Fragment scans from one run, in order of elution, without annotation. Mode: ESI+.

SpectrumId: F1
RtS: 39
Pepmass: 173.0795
mz_array: [173.0792, 150.0136, 149.9409, 148.9751, 143.9758, 142.9666, 132.0007, 131.9302, 129.1013, 126.9255, 125.9669, 125.8968, 99.0028, 90.9015, 84.9554, 83.9288]
intensity_array: [100, 4, 8, 15, 7, 12, 4, 18, 9, 5, 7, 4, 10, 8, 6, 8]

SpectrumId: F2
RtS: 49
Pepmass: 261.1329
mz_array: [261.1301, 258.1910, 250.9752, 243.2503, 231.9184, 213.1604, 210.9231, 205.0325, 203.0032, 157.0939]
intensity_array: [100, 12, 11, 12, 10, 7, 9, 10, 12, 10]

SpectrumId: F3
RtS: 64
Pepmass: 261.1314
mz_array: [261.1328, 259.1204, 204.8392, 175.0440, 169.1606, 162.9089, 160.9132, 131.0527, 131.0028, 129.0532, 129.0151]
intensity_array: [100, 12, 13, 10, 16, 12, 15, 6, 22, 16, 16]

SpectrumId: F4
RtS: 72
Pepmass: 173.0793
mz_array: [173.0795, 167.9540, 153.9552, 150.0150, 149.9435, 148.9785, 143.9601, 131.9267, 113.9881, 113.9374, 102.9473, 84.9617]
intensity_array: [100, 15, 8, 17, 29, 16, 12, 5, 9, 14, 13, 25]

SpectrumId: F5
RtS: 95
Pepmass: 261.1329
mz_array: [261.1292, 259.0998, 256.9645, 251.9463, 236.9621, 200.0006, 168.9254]
intensity_array: [100, 5, 16, 11, 17, 12, 15]

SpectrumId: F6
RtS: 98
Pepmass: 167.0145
mz_array: [162.0059, 143.9950, 136.9318, 126.9708, 122.9571, 120.9801, 105.9621, 103.9727, 102.9699, 85.9459, 84.9596]
intensity_array: [12, 24, 9, 11, 10, 10, 12, 12, 11, 19, 100]

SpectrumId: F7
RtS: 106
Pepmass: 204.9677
mz_array: [198.8979, 196.1329, 185.9962, 183.0096, 181.9545, 181.9284, 180.9864, 179.1209, 178.1170, 176.9262, 171.0244, 160.0763, 159.9729, 157.9745, 153.9630, 153.0354, 84.9324]
intensity_array: [23, 38, 30, 23, 100, 20, 39, 41, 90, 34, 34, 41, 34, 43, 51, 68, 32]

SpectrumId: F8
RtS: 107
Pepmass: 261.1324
mz_array: [261.1343, 259.1180, 239.0335, 234.9513, 212.9142, 201.0501, 150.9924, 132.9567, 97.0668]
intensity_array: [100, 17, 6, 12, 17, 11, 5, 14, 20]

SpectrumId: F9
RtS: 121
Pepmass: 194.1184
mz_array: [194.1156, 188.9217, 183.0195, 170.9242, 169.9830, 169.9626, 152.9492, 135.0408, 107.0513, 87.0451]
intensity_array: [100, 9, 15, 15, 15, 39, 15, 18, 10, 17]

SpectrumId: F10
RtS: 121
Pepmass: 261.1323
mz_array: [261.1327, 244.8865, 236.9591, 185.8743, 168.9236, 166.9919, 147.0386, 139.9900, 81.0682]
intensity_array: [100, 5, 9, 7, 7, 13, 7, 7, 10]

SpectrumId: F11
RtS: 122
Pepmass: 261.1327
mz_array: [261.1306, 244.9348, 238.8873, 227.0235, 216.9313, 214.9385, 208.8761, 178.9183, 84.9535]
intensity_array: [100, 8, 8, 9, 12, 10, 4, 6, 10]

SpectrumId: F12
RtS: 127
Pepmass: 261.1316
mz_array: [261.1329, 259.2410, 259.1060, 237.9010, 235.9956, 223.2233, 220.8716, 214.9324, 211.9230, 209.9536, 203.0216, 152.9533, 116.9094, 113.9704]
intensity_array: [100, 4, 7, 7, 11, 7, 6, 11, 8, 12, 18, 17, 13, 16]

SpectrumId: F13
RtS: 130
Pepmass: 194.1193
mz_array: [194.1185, 166.9337, 150.9292, 135.0470, 134.9222, 133.0856, 126.9445, 107.9609, 107.0463]
intensity_array: [100, 14, 11, 27, 5, 17, 14, 26, 26]

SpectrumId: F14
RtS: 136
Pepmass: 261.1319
mz_array: [261.1312, 254.8897, 252.9246, 249.1020, 237.9470, 228.0951, 213.9806, 174.9028, 172.8972, 154.9282]
intensity_array: [100, 5, 7, 7, 3, 11, 6, 6, 6, 7]

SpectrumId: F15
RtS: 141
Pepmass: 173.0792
mz_array: [173.0802, 167.9548, 150.0173, 149.9399, 140.0290, 132.9542, 132.0049, 131.9320, 130.9352, 126.9728, 122.0169, 109.9601, 108.9506, 104.0074, 102.9710, 85.9456, 79.0535]
intensity_array: [100, 10, 8, 23, 10, 9, 9, 15, 8, 7, 25, 11, 6, 7, 8, 4, 7]

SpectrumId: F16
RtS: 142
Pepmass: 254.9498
mz_array: [239.1520, 238.9420, 237.9297, 237.0063, 236.9375, 235.1312, 232.9262, 231.9329, 225.0667, 223.0135, 214.9250, 213.9258, 208.9362, 201.9238, 200.9807, 199.0943, 196.8861, 195.9130, 183.0568, 173.1525, 169.9397, 162.0082, 155.9746, 133.0830, 124.0218, 89.0612, 87.0441, 83.0885]
intensity_array: [14, 9, 7, 6, 10, 9, 7, 52, 8, 6, 15, 100, 6, 12, 6, 6, 7, 9, 6, 8, 7, 6, 8, 14, 5, 12, 17, 6]

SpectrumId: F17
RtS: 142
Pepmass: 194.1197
mz_array: [194.1182, 188.9539, 188.9323, 169.9641, 163.0021, 153.9515, 151.9397, 135.0465, 133.0846, 125.9699, 108.9635]
intensity_array: [100, 9, 6, 10, 6, 7, 7, 35, 5, 6, 5]

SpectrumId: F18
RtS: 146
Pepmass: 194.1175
mz_array: [194.1196, 178.9876, 175.0550, 172.9799, 170.0544, 152.9005, 151.9510, 151.9332, 141.9817, 136.0487, 135.0434, 125.9710, 118.9298, 107.9611]
intensity_array: [100, 10, 6, 20, 16, 14, 11, 10, 15, 6, 23, 14, 6, 11]

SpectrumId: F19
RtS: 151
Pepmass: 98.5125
mz_array: [96.0056, 89.7602, 88.4273, 87.0035, 86.0029]
intensity_array: [35, 5, 6, 100, 17]

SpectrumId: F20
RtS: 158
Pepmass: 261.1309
mz_array: [261.1312, 259.1188, 237.0735, 228.9450, 214.9336, 193.9272, 143.0134, 102.0185, 84.9579]
intensity_array: [100, 17, 7, 8, 8, 6, 8, 7, 7]

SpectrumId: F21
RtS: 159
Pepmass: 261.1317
mz_array: [261.1333, 254.8965, 252.9386, 196.9234, 195.0273, 192.9938, 155.9632]
intensity_array: [100, 11, 3, 7, 4, 7, 2]

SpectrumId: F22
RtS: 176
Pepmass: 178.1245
mz_array: [178.1233, 155.9322, 128.9528, 124.0870, 119.0479, 96.0811, 91.0552]
intensity_array: [100, 5, 9, 7, 14, 10, 8]

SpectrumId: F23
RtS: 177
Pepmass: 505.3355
mz_array: [505.3355, 503.3253, 500.3277, 490.6637, 447.8143, 439.1985, 437.0564, 414.1753, 388.9942, 384.7084, 381.7271, 331.1379, 315.0029, 311.3032, 266.1484, 264.0841, 263.1954, 241.0325, 235.1169, 230.9147, 226.9011, 212.0763, 173.1278, 129.1040, 122.0568, 84.0794]
intensity_array: [100, 17, 1, 3, 1, 3, 1, 2, 1, 2, 3, 3, 2, 3, 2, 3, 2, 3, 2, 2, 2, 3, 1, 2, 1, 3]

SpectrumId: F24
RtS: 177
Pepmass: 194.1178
mz_array: [194.1196, 169.9572, 168.9429, 165.0257, 139.0056, 136.0452, 135.0420, 109.9246, 91.8999, 87.0455, 78.9971]
intensity_array: [100, 22, 7, 6, 12, 8, 49, 4, 5, 14, 15]

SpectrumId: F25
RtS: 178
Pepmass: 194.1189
mz_array: [194.1196, 188.9114, 177.1156, 177.0542, 170.9458, 168.9216, 135.0473]
intensity_array: [100, 10, 10, 5, 7, 7, 15]

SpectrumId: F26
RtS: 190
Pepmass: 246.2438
mz_array: [246.2450, 229.2324, 106.0843, 102.0938, 89.0803, 88.0761, 85.0801]
intensity_array: [100, 2, 11, 3, 4, 7, 4]

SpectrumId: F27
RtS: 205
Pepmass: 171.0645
mz_array: [171.0653, 148.0181, 147.9481, 128.9865, 104.0111]
intensity_array: [100, 21, 10, 10, 7]

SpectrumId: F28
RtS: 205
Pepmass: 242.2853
mz_array: [242.2866, 225.0356, 196.9774, 167.1042, 99.1206]
intensity_array: [100, 9, 12, 9, 8]

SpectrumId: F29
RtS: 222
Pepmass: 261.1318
mz_array: [261.1312, 259.1010, 209.9212, 154.9232, 136.1237, 127.9903, 84.0898]
intensity_array: [100, 13, 6, 8, 6, 7, 8]

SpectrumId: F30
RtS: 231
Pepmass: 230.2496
mz_array: [230.2483, 207.9448, 170.0206, 165.9587, 115.9697, 97.1022, 85.1039, 79.0522]
intensity_array: [100, 8, 10, 8, 8, 13, 13, 14]

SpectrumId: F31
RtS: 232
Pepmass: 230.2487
mz_array: [230.2513, 212.2421, 207.0487, 191.0596, 84.0853]
intensity_array: [100, 6, 5, 8, 9]

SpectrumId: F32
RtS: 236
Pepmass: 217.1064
mz_array: [217.1062, 210.9301, 183.0687, 177.0770, 174.9551, 169.9534, 153.9369, 151.9384]
intensity_array: [100, 6, 11, 10, 6, 9, 10, 10]

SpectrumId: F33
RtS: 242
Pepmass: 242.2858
mz_array: [242.2884, 238.9402, 209.0388, 201.1779, 196.9673, 179.9402, 169.1095, 135.0919, 116.9890, 85.1019]
intensity_array: [100, 8, 13, 8, 7, 14, 18, 10, 14, 15]

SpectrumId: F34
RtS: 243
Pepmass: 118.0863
mz_array: [118.0882, 113.1239, 112.9088, 104.9417, 94.9398, 76.9335]
intensity_array: [100, 6, 9, 15, 11, 12]

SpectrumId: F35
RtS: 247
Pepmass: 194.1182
mz_array: [194.1146, 169.9627, 166.1261, 137.0986, 135.0447]
intensity_array: [100, 36, 16, 6, 50]

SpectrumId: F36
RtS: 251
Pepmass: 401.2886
mz_array: [401.2877, 399.3580, 399.2708, 398.8221, 398.3763, 393.2727, 353.8306, 299.1657, 274.8710, 237.1498, 219.1370, 210.9677, 171.1398, 131.9746, 127.1520, 86.0964]
intensity_array: [100, 3, 15, 1, 2, 3, 3, 2, 4, 4, 3, 4, 5, 2, 2, 4]

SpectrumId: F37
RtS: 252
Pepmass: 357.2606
mz_array: [357.2634, 355.2802, 355.2458, 339.1885, 306.9932, 304.9236, 276.9544, 221.0780, 217.0893, 215.1684, 202.8470, 178.0979, 177.1729, 133.9670, 119.0820, 113.0626, 85.1023]
intensity_array: [100, 6, 16, 2, 2, 1, 2, 2, 3, 4, 2, 5, 4, 3, 4, 2, 4]

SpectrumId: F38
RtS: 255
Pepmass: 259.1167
mz_array: [259.1170, 240.2750, 235.8968, 235.8724, 234.9359, 192.0524, 189.0515, 154.9690, 105.0291, 89.0579]
intensity_array: [100, 7, 18, 7, 10, 9, 4, 9, 4, 7]

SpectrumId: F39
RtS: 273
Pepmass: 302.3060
mz_array: [302.3080, 289.9213, 281.9209, 260.9435, 253.2701, 243.1302, 240.1736, 239.8942, 228.0817, 177.0020, 163.9067, 163.1204, 111.1138, 80.9475]
intensity_array: [100, 7, 7, 3, 4, 2, 2, 9, 3, 6, 5, 9, 7, 5]

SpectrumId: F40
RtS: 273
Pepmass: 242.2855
mz_array: [242.2862, 238.9189, 231.8967, 200.9438, 187.9770]
intensity_array: [100, 12, 12, 11, 9]

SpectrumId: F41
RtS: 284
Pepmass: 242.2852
mz_array: [242.2872, 195.9197, 133.0919, 113.0616]
intensity_array: [100, 3, 11, 6]

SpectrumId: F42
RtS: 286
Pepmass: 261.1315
mz_array: [261.1325, 259.1103, 255.9066, 113.0555]
intensity_array: [100, 6, 13, 10]

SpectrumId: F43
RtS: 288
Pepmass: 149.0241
mz_array: [149.0247, 121.0415, 111.0424]
intensity_array: [100, 12, 9]

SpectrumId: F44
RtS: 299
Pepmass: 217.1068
mz_array: [217.1072, 199.0594, 159.9117, 156.8918, 149.0802, 134.9247, 86.0593]
intensity_array: [100, 4, 11, 7, 15, 9, 18]

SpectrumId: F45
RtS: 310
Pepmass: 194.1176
mz_array: [194.1188, 169.9612, 153.1015, 135.0434, 113.0392, 89.0581]
intensity_array: [100, 15, 12, 10, 13, 12]

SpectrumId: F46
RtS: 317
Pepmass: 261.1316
mz_array: [261.1311, 244.1727, 243.8844, 219.0972, 216.1283, 132.0782]
intensity_array: [100, 11, 10, 13, 19, 11]

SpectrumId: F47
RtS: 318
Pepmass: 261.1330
mz_array: [261.1324, 254.9452, 244.1776, 231.8946, 226.8958, 150.0771, 135.1168]
intensity_array: [100, 6, 12, 10, 10, 6, 10]

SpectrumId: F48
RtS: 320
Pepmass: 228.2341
mz_array: [118.9655, 99.1155, 95.0850, 85.1002]
intensity_array: [12, 5, 18, 100]

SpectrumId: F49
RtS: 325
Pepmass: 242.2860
mz_array: [242.2869, 226.1843, 220.9081, 220.1924, 185.1358, 178.9216, 99.1189, 95.0866, 85.1011]
intensity_array: [100, 6, 5, 9, 8, 3, 12, 9, 13]

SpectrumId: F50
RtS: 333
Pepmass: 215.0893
mz_array: [215.0893, 198.1795, 121.0276]
intensity_array: [100, 5, 5]

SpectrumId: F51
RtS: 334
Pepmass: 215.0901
mz_array: [215.0892, 128.9686]
intensity_array: [100, 5]

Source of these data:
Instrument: maXis
Run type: blank
Data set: AMG 500 09202016
